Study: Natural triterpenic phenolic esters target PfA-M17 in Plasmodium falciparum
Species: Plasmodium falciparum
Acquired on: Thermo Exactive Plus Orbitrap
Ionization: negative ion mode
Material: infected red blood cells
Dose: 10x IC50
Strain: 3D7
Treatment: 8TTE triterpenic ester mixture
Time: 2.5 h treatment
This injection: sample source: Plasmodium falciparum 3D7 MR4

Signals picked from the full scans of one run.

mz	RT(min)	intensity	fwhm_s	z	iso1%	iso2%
301.212	18.34	1.4e6	18	1	16	-
506.358	18.34	1.3e6	4	1	29	-
260.149	18.34	1.1e6	10	-	-	-
279.207	18.34	8.5e5	7	-	-	-
493.363	18.34	7.2e5	5	1	27	-
277.131	18.34	5.3e5	4	-	-	-
383.254	18.34	5.1e5	6	-	-	-
452.312	18.35	1.0e6	5	1	29	-
285.181	18.35	8.4e5	7	-	-	-
327.264	18.35	7.5e5	8	-	-	-
342.300	18.35	4.8e5	6	-	-	-
437.301	18.36	4.5e6	9	1	27	3
536.369	18.36	1.2e6	5	1	33	-
293.186	18.36	7.0e5	5	-	-	-
326.213	18.36	4.8e5	5	-	-	-
520.374	18.36	4.3e5	5	-	-	-
436.317	18.36	4.2e5	8	-	-	-
251.176	18.37	2.2e6	6	1	16	-
401.337	18.37	1.5e6	12	1	25	-
368.316	18.37	7.5e5	6	1	25	-
411.322	18.37	6.4e5	8	1	26	-
438.285	18.39	1.6e6	4	1	29	-
365.243	18.39	8.0e5	6	1	25	-
509.322	18.40	6.9e5	6	1	28	-
299.197	18.40	6.3e5	11	-	-	-
556.358	18.40	5.2e5	6	-	-	-
296.222	18.41	1.3e6	6	1	19	-
468.115	18.41	8.7e5	7	2	54	-
440.301	18.41	5.7e5	5	1	24	-
311.197	18.42	2.0e6	7	1	17	-
454.280	18.42	1.4e6	5	1	24	-
937.238	18.42	1.1e6	6	1	51	14
456.296	18.42	1.4e6	6	1	30	-
526.337	18.42	8.7e5	4	1	31	-
459.295	18.42	4.4e5	4	-	-	-
359.290	18.42	4.2e5	12	-	-	-
523.337	18.43	2.0e6	4	1	33	-
612.421	18.43	4.9e5	8	1	36	-
528.353	18.44	3.9e6	4	1	27	4
266.139	18.44	2.0e6	5	1	16	-
595.395	18.44	1.3e6	5	1	34	-
457.400	18.44	9.4e5	7	1	30	-
472.327	18.44	5.3e5	4	-	-	-
332.222	18.44	4.5e5	5	-	-	-
628.416	18.44	4.2e5	4	-	-	-
458.311	18.44	4.2e5	6	-	-	-
527.369	18.45	1.3e6	7	1	30	-
334.178	18.45	1.1e6	5	1	17	31
541.384	18.46	1.2e6	8	1	28	12
368.243	18.46	8.6e5	5	1	21	-
598.441	18.46	6.9e5	6	1	36	-
553.384	18.46	6.7e5	6	1	31	-
567.400	18.46	5.0e5	6	1	28	-
542.379	18.46	4.8e5	6	1	30	-
428.312	18.47	1.4e6	13	1	27	-
337.285	18.48	6.4e5	6	-	-	-
469.327	18.49	2.8e6	7	1	28	-
298.273	18.50	4.3e6	5	1	20	-
344.243	18.50	2.0e6	7	1	20	-
369.311	18.50	1.5e6	6	1	24	-
557.379	18.50	8.8e5	5	1	28	-
485.358	18.50	7.0e5	5	1	32	-
453.332	18.50	6.8e5	6	1	24	-
360.292	18.50	4.6e5	6	-	-	-
471.342	18.51	1.4e6	6	1	27	-
304.192	18.51	8.5e5	5	-	-	-
601.405	18.51	5.1e5	7	1	27	-
542.416	18.51	4.9e5	5	1	31	-
401.301	18.51	4.6e5	6	-	-	-
527.441	18.51	4.3e5	6	-	-	-
545.379	18.52	1.2e6	6	1	29	-
485.322	18.52	6.8e5	6	1	32	-
294.243	18.52	6.2e5	8	1	20	-
501.353	18.52	4.7e5	5	-	-	-
318.191	18.52	4.5e5	7	-	-	-
345.275	18.53	7.4e5	12	-	-	-
526.421	18.53	6.8e5	4	1	30	-
319.215	18.54	5.9e5	5	-	-	-
525.389	18.55	4.0e6	4	1	28	5
356.207	18.55	3.9e6	6	1	18	-
285.181	18.55	7.9e5	6	-	-	-
283.238	18.55	5.4e5	6	-	-	-
551.369	18.56	6.9e5	4	1	31	-
511.373	18.57	2.5e6	5	1	30	-
510.389	18.57	2.1e6	7	1	30	-
581.415	18.57	1.5e6	6	1	30	-
424.306	18.57	7.6e5	6	1	27	-
506.358	18.57	6.1e5	6	1	29	-
573.406	18.57	4.4e6	4	1	37	6
318.183	18.57	3.2e6	6	1	16	35
567.472	18.57	2.5e6	6	1	37	6
370.259	18.57	2.0e6	6	1	20	-
565.420	18.57	1.9e6	4	1	30	-
539.369	18.57	1.7e6	7	1	27	-
492.332	18.57	1.5e6	7	1	27	-
572.410	18.57	1.1e6	4	-	-	-
583.467	18.57	8.5e5	6	1	37	-
567.436	18.57	8.1e5	9	-	-	-
442.316	18.57	6.2e5	6	1	26	-
493.363	18.57	5.7e5	6	1	31	-
253.167	18.57	5.7e5	5	-	-	-
331.238	18.57	5.6e5	5	1	31	-
498.342	18.57	5.4e5	4	-	-	-
510.342	18.57	5.0e5	9	-	-	-
523.373	18.60	3.7e6	4	1	30	-
469.363	18.60	9.0e5	14	-	-	-
395.290	18.61	3.6e6	7	1	24	-
266.175	18.61	3.3e6	8	1	16	-
629.268	18.61	3.0e6	6	2	67	-
425.337	18.61	1.1e6	10	1	26	-
409.342	18.61	5.0e5	8	-	-	-
409.306	18.62	8.1e5	8	1	26	-
299.149	18.63	4.8e5	8	-	-	-
284.150	18.64	2.1e6	6	1	13	-
529.348	18.64	1.8e6	12	1	28	-
362.217	18.64	1.4e6	13	1	18	-
312.217	18.65	3.3e6	10	1	18	-
330.191	18.65	3.3e6	7	1	20	-
269.186	18.65	1.3e6	6	1	14	-
376.233	18.65	9.2e5	12	1	22	-
352.189	18.65	6.1e5	7	-	-	-
338.173	18.65	5.9e5	6	-	-	-
512.321	18.65	4.7e5	4	-	-	-
329.244	18.66	4.3e6	6	1	17	-
294.206	18.66	1.4e6	5	1	19	15
299.197	18.66	9.0e5	9	-	-	-
526.337	18.66	5.1e5	6	-	-	-
379.295	18.66	4.7e5	6	-	-	-
346.240	18.67	2.2e6	4	1	19	-
267.159	18.67	1.3e6	7	1	16	-
325.212	18.67	1.0e6	15	-	-	-
264.160	18.67	9.9e5	5	-	-	-
382.306	18.67	9.8e5	5	1	26	-
439.317	18.67	8.8e5	5	1	25	-
453.369	18.67	7.0e5	10	1	32	-
345.279	18.67	6.1e5	8	-	-	-
292.155	18.67	5.7e5	5	-	-	-
347.279	18.67	5.6e5	6	-	-	-
367.295	18.68	4.3e6	10	1	22	-
328.176	18.68	1.8e6	10	1	16	-
456.296	18.68	1.7e6	4	1	25	-
497.431	18.68	1.6e6	4	1	30	-
291.171	18.68	1.3e6	4	-	-	-
497.395	18.68	1.1e6	4	1	31	-
413.301	18.68	1.0e6	6	1	25	-
305.186	18.68	9.5e5	7	-	-	-
513.389	18.68	6.4e5	5	-	-	-
331.223	18.68	5.1e5	20	-	-	-
354.300	18.68	4.6e5	8	-	-	-
328.285	18.69	4.0e6	4	1	23	-
531.400	18.69	2.5e6	4	1	29	-
310.165	18.69	8.3e5	13	-	-	-
386.326	18.69	7.2e5	7	-	-	-
353.048	18.69	6.2e5	4	-	-	-
251.176	18.69	6.1e5	6	-	-	-
282.147	18.70	3.4e6	5	1	13	34
252.160	18.70	1.7e6	17	1	16	-
390.285	18.70	1.6e6	4	1	23	-
294.218	18.70	1.1e6	4	-	-	-
589.478	18.70	7.1e5	3	-	-	-
434.311	18.70	6.0e5	3	-	-	-
501.353	18.70	4.8e5	7	-	-	-
279.159	18.70	4.6e5	5	-	-	-
531.436	18.71	3.2e6	4	1	32	-
292.176	18.71	1.1e6	7	-	-	-
475.337	18.71	9.0e5	5	-	-	-
453.332	18.71	5.9e5	13	-	-	-
374.254	18.71	5.0e5	13	-	-	-
547.431	18.71	5.0e5	5	-	-	-
614.473	18.71	4.6e5	5	-	-	-
334.223	18.71	3.5e6	6	1	17	-
523.374	18.71	2.1e6	4	1	27	-
474.353	18.71	1.4e6	5	1	25	-
545.379	18.71	1.1e6	5	1	29	-
525.389	18.71	8.4e5	4	1	26	-
536.369	18.71	5.9e5	7	-	-	-
481.327	18.72	3.5e6	4	1	28	-
470.322	18.72	2.3e6	4	1	27	-
357.275	18.72	2.0e6	6	1	22	-
467.311	18.72	1.7e6	5	1	29	-
272.150	18.72	1.6e6	6	1	15	-
527.369	18.72	1.3e6	19	1	33	-
304.176	18.72	1.3e6	6	1	16	-
489.353	18.72	1.1e6	6	1	24	-
521.358	18.72	1.1e6	6	1	25	-
484.338	18.72	8.1e5	6	1	29	-
515.368	18.72	7.8e5	5	-	-	-
556.395	18.72	5.7e5	5	-	-	-
545.452	18.72	5.6e5	6	-	-	-
346.184	18.72	5.5e5	5	-	-	-
328.248	18.72	5.3e5	11	-	-	-
550.384	18.72	4.7e5	4	-	-	-
557.379	18.73	1.7e6	6	1	29	-
464.312	18.73	5.9e5	4	-	-	-
350.233	18.73	5.1e5	5	-	-	-
297.170	18.74	1.5e6	5	1	18	-
255.159	18.74	4.3e5	11	-	-	-
537.353	18.75	4.2e6	4	1	29	-
346.222	18.75	3.3e6	6	1	18	-
519.342	18.75	2.1e6	4	1	29	-
498.353	18.75	1.0e6	4	1	30	-
303.191	18.75	5.7e5	10	-	-	-
599.389	18.75	5.5e5	6	-	-	-
609.410	18.75	5.0e5	5	-	-	-
254.212	18.75	4.8e5	6	-	-	-
331.231	18.75	4.4e5	7	-	-	-
470.395	18.75	4.3e5	7	-	-	-
579.400	18.76	1.2e6	7	1	34	-
358.203	18.76	1.1e6	9	-	-	-
577.384	18.76	7.7e5	6	-	-	-
341.207	18.76	7.4e5	9	-	-	-
357.311	18.76	7.0e5	9	-	-	-
373.139	18.76	5.2e5	4	-	-	-
800.242	18.76	5.0e5	11	2	88	-
257.186	18.77	2.5e6	7	1	14	-
613.405	18.77	2.3e6	4	1	37	-
575.368	18.77	2.1e6	4	1	37	-
554.379	18.77	1.8e6	5	1	30	-
468.115	18.77	7.4e5	4	2	59	-
505.327	18.77	7.4e5	7	1	33	-
592.394	18.77	5.7e5	5	-	-	-
594.410	18.77	5.6e5	7	1	33	-
266.212	18.77	5.6e5	6	-	-	-
567.363	18.77	4.5e5	7	-	-	-
538.384	18.78	1.1e6	8	1	28	-
595.395	18.78	9.3e5	7	1	35	-
401.213	18.78	5.9e5	6	-	-	-
468.343	18.78	4.8e5	8	-	-	-
321.217	18.78	4.3e5	6	-	-	-
314.152	18.78	4.2e5	6	-	-	-
301.212	18.79	2.8e6	6	1	15	-
937.238	18.79	1.3e6	6	1	52	17
402.210	18.79	1.2e6	6	1	17	-
596.426	18.79	1.1e6	6	1	34	-
610.404	18.79	8.6e5	6	1	40	-
420.274	18.80	4.4e6	4	1	24	-
328.285	18.80	3.6e6	6	1	21	-
282.170	18.80	3.5e6	21	-	-	-
428.300	18.80	9.2e5	6	1	28	-
271.202	18.80	9.0e5	17	-	-	-
290.197	18.80	5.9e5	7	-	-	-
607.395	18.80	5.4e5	7	-	-	-
277.168	18.80	4.3e5	4	-	-	-
451.316	18.80	4.2e5	12	-	-	-
354.264	18.81	2.9e6	6	1	20	-
383.290	18.81	2.7e6	5	1	24	-
399.285	18.81	1.3e6	9	1	25	-
412.306	18.81	8.7e5	5	-	-	-
467.107	18.82	3.7e6	6	2	57	-
629.268	18.82	3.1e6	5	2	63	-
441.332	18.82	2.7e6	5	1	26	-
451.353	18.82	1.5e6	7	1	29	-
452.300	18.82	1.2e6	5	1	25	-
384.274	18.82	9.9e5	5	1	21	-
533.431	18.82	9.7e5	4	1	35	-
437.301	18.82	9.7e5	6	1	24	-
382.259	18.82	8.3e5	6	-	-	-
637.265	18.82	7.9e5	7	2	69	-
636.494	18.82	4.3e5	9	-	-	-
280.155	18.82	4.2e5	19	-	-	-
352.248	18.83	3.7e6	5	1	22	-
424.306	18.83	3.5e6	6	1	26	-
298.165	18.83	3.5e6	11	-	-	-
935.222	18.83	2.9e6	6	1	56	-
426.321	18.83	1.6e6	6	1	29	-
400.305	18.83	1.6e6	4	1	23	-
305.172	18.83	1.2e6	4	-	-	-
440.300	18.83	8.2e5	7	1	26	-
356.280	18.83	7.7e5	11	-	-	-
396.274	18.83	6.7e5	5	-	-	-
411.322	18.83	6.4e5	6	-	-	-
398.253	18.83	6.2e5	7	-	-	-
443.311	18.83	4.2e5	5	-	-	-
426.285	18.83	4.2e5	6	-	-	-
481.400	18.84	4.6e6	6	1	32	5
368.243	18.84	2.2e6	5	1	20	-
479.384	18.84	1.7e6	5	1	28	-
422.290	18.84	1.7e6	5	1	28	-
438.285	18.84	9.2e5	6	1	27	-
628.260	18.84	9.0e5	7	2	72	-
283.238	18.84	7.2e5	7	-	-	-
319.215	18.84	6.8e5	6	-	-	-
471.306	18.84	6.6e5	5	-	-	-
510.389	18.84	6.4e5	7	1	31	-
398.290	18.84	5.5e5	6	-	-	-
318.227	18.84	5.4e5	6	-	-	-
255.171	18.85	8.7e5	7	-	-	-
383.254	18.86	3.7e6	6	1	21	-
329.207	18.86	1.7e6	6	1	18	-
360.292	18.86	9.8e5	6	1	18	-
566.452	18.86	8.7e5	8	1	30	-
299.149	18.86	6.6e5	6	-	-	-
368.279	18.86	5.4e5	7	-	-	-
394.295	18.86	4.8e5	8	-	-	-
484.374	18.86	4.7e5	9	-	-	-
457.400	18.86	4.5e5	11	-	-	-
399.358	18.86	4.2e5	13	-	-	-
442.316	18.86	2.5e6	7	1	26	-
439.316	18.86	1.3e6	10	1	24	-
408.274	18.86	7.9e5	4	-	-	-
477.368	18.87	4.5e5	9	-	-	-
397.306	18.88	4.4e6	9	1	25	-
342.191	18.88	7.2e5	20	-	-	-
583.431	18.88	4.3e5	6	-	-	-
297.170	18.89	1.5e6	5	1	18	39
293.186	18.89	1.3e6	6	1	18	-
317.207	18.89	8.5e5	6	-	-	-
336.194	18.89	4.8e5	9	-	-	-
279.159	18.89	4.5e5	7	-	-	-
339.300	18.90	3.6e6	9	1	22	-
458.311	18.90	2.7e6	5	1	27	-
375.277	18.90	1.2e6	7	1	19	31
281.186	18.90	9.8e5	12	-	-	-
601.478	18.90	5.5e5	4	-	-	-
340.284	18.90	4.9e5	11	-	-	-
327.228	18.91	4.2e6	6	1	18	-
543.364	18.91	2.4e6	5	1	30	-
352.189	18.91	2.2e6	4	1	17	41
291.184	18.91	1.4e6	12	1	16	33
613.405	18.91	1.3e6	4	1	35	-
460.327	18.91	1.1e6	3	1	25	-
482.359	18.91	9.7e5	10	1	27	-
254.212	18.91	9.3e5	5	-	-	-
380.207	18.91	8.2e5	5	-	-	-
599.426	18.91	8.0e5	5	1	32	-
299.185	18.91	5.2e5	6	-	-	-
483.415	18.91	5.1e5	4	-	-	-
444.332	18.91	4.6e5	4	-	-	-
309.181	18.91	4.3e5	10	-	-	-
496.374	18.91	4.2e5	11	-	-	-
342.300	18.92	4.5e6	6	1	21	-
267.207	18.92	1.4e6	6	1	17	-
283.174	18.92	5.3e5	21	-	-	-
404.264	18.92	4.8e5	5	-	-	-
546.363	18.92	4.6e5	4	-	-	-
395.290	18.93	3.2e6	8	1	25	-
255.207	18.94	4.4e6	13	-	-	-
410.290	18.94	1.8e6	5	1	25	-
386.290	18.94	4.8e5	7	-	-	-
553.457	18.94	4.5e5	7	-	-	-
345.190	18.94	4.3e5	4	-	-	-
559.394	18.95	2.5e6	4	1	29	-
308.259	18.95	2.4e6	5	1	21	-
495.343	18.95	2.3e6	6	1	27	-
565.384	18.95	1.3e6	8	1	29	-
304.212	18.95	5.9e5	6	-	-	-
498.342	18.95	4.9e5	5	-	-	-
415.353	18.95	4.5e5	7	-	-	-
607.467	18.95	4.2e5	3	-	-	-
540.400	18.96	8.8e5	7	1	30	-
543.400	18.96	7.3e5	8	-	-	-
551.369	18.96	5.9e5	7	-	-	-
582.483	18.96	5.4e5	7	-	-	-
267.171	18.96	4.4e5	10	-	-	-
338.269	18.97	3.1e6	6	1	26	-
304.168	18.97	1.9e6	7	1	16	30
541.384	18.97	1.3e6	6	1	29	-
627.421	18.97	1.1e6	5	1	33	-
299.197	18.97	7.3e5	8	-	-	-
527.405	18.97	7.2e5	10	-	-	-
256.210	18.97	6.7e5	13	-	-	-
498.390	18.98	2.1e6	7	1	30	-
250.217	18.98	9.8e5	4	-	-	-
278.152	18.98	6.9e5	6	-	-	-
555.472	18.98	5.5e5	8	-	-	-
579.400	18.99	4.1e6	4	1	35	-
384.238	18.99	2.5e6	6	1	19	-
542.416	18.99	2.2e6	7	1	30	-
469.327	18.99	1.7e6	6	1	30	-
537.353	18.99	1.6e6	5	1	27	-
525.389	18.99	1.2e6	7	1	25	24
344.207	18.99	9.1e5	45	-	-	-
647.708	18.99	8.8e5	5	2	69	-
489.353	18.99	8.0e5	7	1	28	-
555.363	18.99	6.1e5	8	-	-	-
335.197	18.99	5.5e5	9	-	-	-
611.426	18.99	4.9e5	7	-	-	-
577.431	18.99	4.7e5	4	-	-	-
598.442	18.99	4.3e5	8	-	-	-
650.509	18.99	4.3e5	6	-	-	-
347.203	18.99	4.2e5	6	-	-	-
372.219	19.00	4.0e6	5	1	17	-
539.369	19.00	1.9e6	6	1	30	-
566.415	19.00	1.8e6	5	1	34	-
334.249	19.00	1.6e6	6	1	22	-
368.316	19.00	1.6e6	5	1	22	-
593.415	19.00	1.0e6	5	1	35	-
609.410	19.00	8.7e5	5	1	23	-
315.191	19.00	8.6e5	4	-	-	-
389.243	19.00	8.5e5	6	1	28	-
348.199	19.00	8.2e5	6	-	-	-
371.222	19.00	7.9e5	4	-	-	-
416.226	19.00	7.9e5	5	-	-	-
608.426	19.00	7.8e5	5	1	30	-
569.379	19.00	7.1e5	6	1	27	-
623.389	19.00	5.4e5	11	1	43	-
526.421	19.00	5.2e5	6	-	-	-
524.405	19.00	4.5e5	6	-	-	-
610.442	19.00	1.7e6	5	1	40	-
346.178	19.00	1.1e6	5	-	-	-
